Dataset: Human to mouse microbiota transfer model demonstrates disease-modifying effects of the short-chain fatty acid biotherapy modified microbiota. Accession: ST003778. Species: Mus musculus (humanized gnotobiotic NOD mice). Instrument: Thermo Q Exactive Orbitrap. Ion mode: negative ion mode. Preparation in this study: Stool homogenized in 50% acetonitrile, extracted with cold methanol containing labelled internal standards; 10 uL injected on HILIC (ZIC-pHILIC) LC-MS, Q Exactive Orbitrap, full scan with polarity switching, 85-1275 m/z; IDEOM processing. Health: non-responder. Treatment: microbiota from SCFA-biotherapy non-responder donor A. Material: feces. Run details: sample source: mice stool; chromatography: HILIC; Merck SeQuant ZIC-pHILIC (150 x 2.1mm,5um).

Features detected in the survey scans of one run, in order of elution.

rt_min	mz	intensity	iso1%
8.17	331.0831	2.1e5	-
8.19	217.1194	1.4e6	-
8.19	115.0400	1.2e6	-
8.19	222.1247	5.6e5	-
8.19	166.9573	2.8e5	-
8.19	232.0473	2.5e5	-
8.19	341.1357	2.4e5	-
8.19	303.0878	2.3e5	-
8.20	152.0717	3.8e5	-
8.20	339.0718	3.6e5	-
8.20	149.0719	3.1e5	-
8.20	162.0231	2.9e5	-
8.20	301.0363	2.8e5	-
8.20	248.0927	2.5e5	-
8.20	237.0879	2.2e5	-
8.20	302.1248	2.1e5	-
8.22	242.0668	1.6e6	-
8.22	297.1197	4.1e5	-
8.22	157.0142	3.3e5	-
8.22	356.1348	2.6e5	-
8.23	439.1712	7.6e5	-
8.23	321.1451	2.8e5	-
8.23	405.2012	2.2e5	-
8.25	145.0142	1.3e6	-
8.25	211.0281	1.0e6	-
8.25	162.0560	5.4e5	-
8.25	271.1305	4.6e5	-
8.25	205.0176	3.7e5	-
8.25	215.1037	3.4e5	-
8.25	260.9591	3.0e5	-
8.25	371.2183	2.4e5	-
8.25	220.0284	2.1e5	-
8.25	180.0304	2.1e5	-
8.26	176.0751	2.0e6	-
8.26	217.0912	7.0e5	-
8.26	359.0972	3.5e5	-
8.26	254.5703	2.4e5	-
8.26	185.0820	2.4e5	-
8.26	339.1207	2.2e5	-
8.26	296.0775	2.1e5	-
